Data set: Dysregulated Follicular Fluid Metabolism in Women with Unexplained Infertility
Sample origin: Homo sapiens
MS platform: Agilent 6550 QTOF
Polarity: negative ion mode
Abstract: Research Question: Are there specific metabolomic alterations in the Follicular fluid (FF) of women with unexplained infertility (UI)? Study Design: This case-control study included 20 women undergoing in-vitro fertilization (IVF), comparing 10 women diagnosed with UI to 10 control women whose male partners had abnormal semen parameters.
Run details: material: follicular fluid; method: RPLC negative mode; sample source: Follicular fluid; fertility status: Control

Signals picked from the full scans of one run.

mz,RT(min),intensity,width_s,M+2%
198.9528,20.12,4.6e2,14,-
258.8179,20.14,4.6e2,55,-
212.8894,20.14,3.6e2,8,-
220.9239,20.16,7.2e2,25,-
136.8617,20.16,6.2e2,58,-
228.8572,20.16,2.8e2,4,-
254.9834,20.17,3.6e2,24,-
134.8645,20.19,1.2e3,19,-
264.7781,20.19,4.7e2,12,-
182.9882,20.19,2.9e2,7,-
208.9313,20.23,1.2e3,59,-
134.9157,20.23,9.5e2,52,-
210.9279,20.23,7.6e2,14,-
184.9481,20.23,5.7e2,18,-
218.9254,20.23,4.2e2,8,-
230.9007,20.23,4.1e2,29,-
220.9817,20.24,5.4e2,33,-
136.8891,20.26,1.1e3,58,-
272.9032,20.26,5.2e2,27,-
116.9939,20.26,5.0e2,14,-
253.8233,20.26,4.3e2,23,-
204.8227,20.26,4.1e2,21,-
256.7674,20.28,8.7e2,13,-
162.9996,20.28,4.1e2,13,-
218.9840,20.29,4.3e2,19,-
135.8924,20.29,4.1e2,23,-
115.9189,20.31,4.1e2,15,-
310.8759,20.31,3.0e2,9,-
159.8424,20.33,1.5e3,23,-
164.9267,20.33,4.0e2,9,-
212.8930,20.36,4.3e2,25,-
202.8261,20.36,3.4e2,11,-
179.8393,20.38,5.0e2,30,-
208.9014,20.41,8.6e2,64,-
408.8946,20.41,3.8e2,12,-
155.9086,20.41,3.6e2,9,-
192.8840,20.43,7.6e2,25,-
157.8581,20.43,5.3e2,26,-
190.8870,20.43,3.9e2,19,-
256.7639,20.43,3.6e2,21,-
204.9878,20.45,6.1e2,65,-
154.9906,20.45,4.0e2,10,-
172.9549,20.46,6.8e2,81,-
116.9488,20.46,4.0e2,6,-
202.8012,20.46,3.6e2,5,-
125.8721,20.46,3.5e2,16,-
270.7974,20.46,3.4e2,14,-
154.9513,20.48,5.4e2,13,-
112.9042,20.48,3.7e2,21,-
177.8378,20.50,5.1e2,13,-
144.9448,20.51,5.0e2,32,-
170.9837,20.51,4.7e2,10,-
202.9924,20.51,2.7e2,7,-
192.9292,20.55,1.3e3,101,-
168.8329,20.55,9.8e2,60,-
268.7982,20.56,4.4e2,17,-
210.8981,20.61,8.4e2,15,-
164.9224,20.61,3.9e2,9,-
134.8650,20.62,1.1e3,9,-
158.8910,20.62,6.7e2,31,-
310.8813,20.62,5.4e2,17,-
129.8903,20.64,7.6e2,93,-
258.8171,20.64,5.1e2,61,-
154.9568,20.66,6.1e2,12,-
242.9867,20.66,4.4e2,8,-
162.9999,20.66,3.5e2,15,-
230.9857,20.67,6.0e2,8,-
407.8984,20.67,4.1e2,16,-
125.8714,20.67,4.0e2,14,-
173.8393,20.69,5.8e2,14,-
212.8900,20.69,5.0e2,7,-
232.9237,20.71,1.2e3,38,-
207.8340,20.71,7.1e2,68,-
140.9157,20.71,5.9e2,41,-
110.9036,20.71,5.7e2,35,-
216.9192,20.71,3.8e2,14,-
314.8763,20.72,8.0e2,49,-
194.9227,20.72,5.4e2,8,-
176.9148,20.72,5.1e2,13,-
175.8363,20.72,5.1e2,34,-
155.9062,20.72,4.8e2,12,-
135.8928,20.72,4.0e2,48,-
272.9054,20.72,4.0e2,11,-
264.9906,20.72,3.9e2,12,-
194.9268,20.74,7.1e2,65,-
172.9547,20.74,6.5e2,25,-
164.9254,20.76,3.3e2,19,-
220.9248,20.79,7.7e2,18,-
158.9496,20.79,3.9e2,8,-
228.8560,20.79,3.6e2,14,-
130.9901,20.81,5.5e2,16,-
252.9419,20.81,4.4e2,12,-
408.8955,20.81,4.2e2,56,-
272.8996,20.81,4.1e2,10,-
198.9958,20.81,3.8e2,9,-
220.9818,20.81,3.2e2,12,-
136.8895,20.83,1.1e3,32,-
170.9863,20.83,5.4e2,16,-
292.9825,20.83,2.9e2,11,-
132.8824,20.84,2.1e3,60,-
242.9829,20.84,7.0e2,10,-
192.9878,20.84,5.9e2,64,-
198.9522,20.84,4.8e2,25,-
266.7974,20.84,3.2e2,9,-
313.8770,20.84,3.2e2,7,-
184.9485,20.86,4.9e2,23,-
168.9468,20.86,4.1e2,29,-
310.8768,20.86,3.4e2,14,-
346.8871,20.88,9.6e2,73,-
260.7840,20.88,4.6e2,50,-
268.7965,20.89,4.3e2,13,-
280.9852,20.89,4.0e2,10,-
230.9812,20.89,3.8e2,14,-
178.9918,20.89,3.3e2,6,-
223.8367,20.91,1.2e3,111,-
230.9012,20.91,5.9e2,27,-
158.9149,20.91,5.1e2,16,-
254.7685,20.91,3.5e2,6,-
158.9492,20.93,4.1e2,22,-
156.9511,20.94,1.6e3,19,-
122.8923,20.94,5.6e2,74,-
118.0272,20.94,5.1e2,96,-
176.9180,20.94,3.8e2,9,-
159.8435,20.98,1.1e3,56,-
253.8237,20.98,4.2e2,41,-
162.9995,20.98,4.2e2,26,-
160.9127,21.00,6.5e2,20,-
192.8847,21.00,6.1e2,19,-
218.9826,21.00,3.6e2,10,-
194.8796,21.00,3.0e2,11,-
264.7781,21.03,5.2e2,20,-
220.9253,21.05,4.5e2,16,-
266.7946,21.05,4.0e2,10,-
232.9225,21.07,1.1e3,63,-
116.9938,21.07,6.4e2,31,-
256.8224,21.07,6.2e2,18,-
180.9883,21.07,5.1e2,19,-
190.8879,21.07,4.1e2,25,-
173.8391,21.08,6.8e2,20,-
158.9183,21.08,5.0e2,21,-
204.9872,21.08,5.0e2,34,-
155.9078,21.08,5.0e2,11,-
268.7925,21.08,4.4e2,13,-
182.9521,21.10,4.3e2,23,-
170.9432,21.10,3.7e2,28,-
216.9197,21.10,3.6e2,10,-
175.8334,21.12,4.5e2,16,-
310.8766,21.12,4.4e2,15,-
254.9860,21.12,4.1e2,26,-
125.8708,21.12,3.8e2,13,-
152.8811,21.16,7.5e2,52,-
256.7653,21.16,4.8e2,46,-
268.9116,21.16,3.9e2,7,-
377.0842,21.16,2.7e2,11,-
407.8997,21.19,5.5e2,29,-
190.8900,21.19,3.4e2,14,-
332.9154,21.21,4.1e2,10,-
260.7836,21.21,3.7e2,11,-
134.9158,21.22,7.0e2,17,-
198.9521,21.22,4.7e2,20,-
272.9040,21.22,4.0e2,33,-
230.8979,21.22,4.0e2,9,-
180.8570,21.22,3.5e2,13,-
177.8413,21.24,6.2e2,23,-
230.9825,21.24,4.5e2,13,-
314.8734,21.26,5.7e2,13,-
268.7961,21.26,3.8e2,17,-
126.9018,21.30,3.6e2,48,-
228.9884,21.30,3.0e2,9,-
264.9905,21.30,2.9e2,15,-
170.8306,21.31,1.0e3,30,-
154.9449,21.31,7.1e2,17,-
222.8399,21.31,5.4e2,51,-
348.8853,21.31,5.1e2,34,-
331.9164,21.31,5.0e2,71,-
202.7997,21.31,4.0e2,22,-
155.9055,21.31,3.8e2,7,-
170.8349,21.33,8.4e2,13,-
136.8615,21.33,6.2e2,49,-
155.9085,21.33,5.4e2,20,-
256.8194,21.37,3.6e2,13,-
217.8478,21.38,5.7e2,67,-
218.9862,21.38,3.7e2,19,-
134.8641,21.40,1.2e3,9,-
280.9804,21.40,4.8e2,7,-
186.8718,21.40,4.0e2,29,-
176.9137,21.40,3.6e2,15,-
314.8779,21.42,7.7e2,24,-
130.9885,21.42,2.9e2,10,-
192.8838,21.43,7.4e2,26,-
154.9580,21.43,5.8e2,8,-
177.8397,21.43,5.1e2,13,-
180.9863,21.45,4.8e2,16,-
198.9524,21.45,4.8e2,9,-
228.8614,21.47,4.5e2,12,-
208.9029,21.48,6.6e2,13,-
260.7849,21.48,5.3e2,20,-
122.8915,21.48,4.1e2,37,-
152.8762,21.48,4.1e2,8,-
230.9020,21.48,4.1e2,24,-
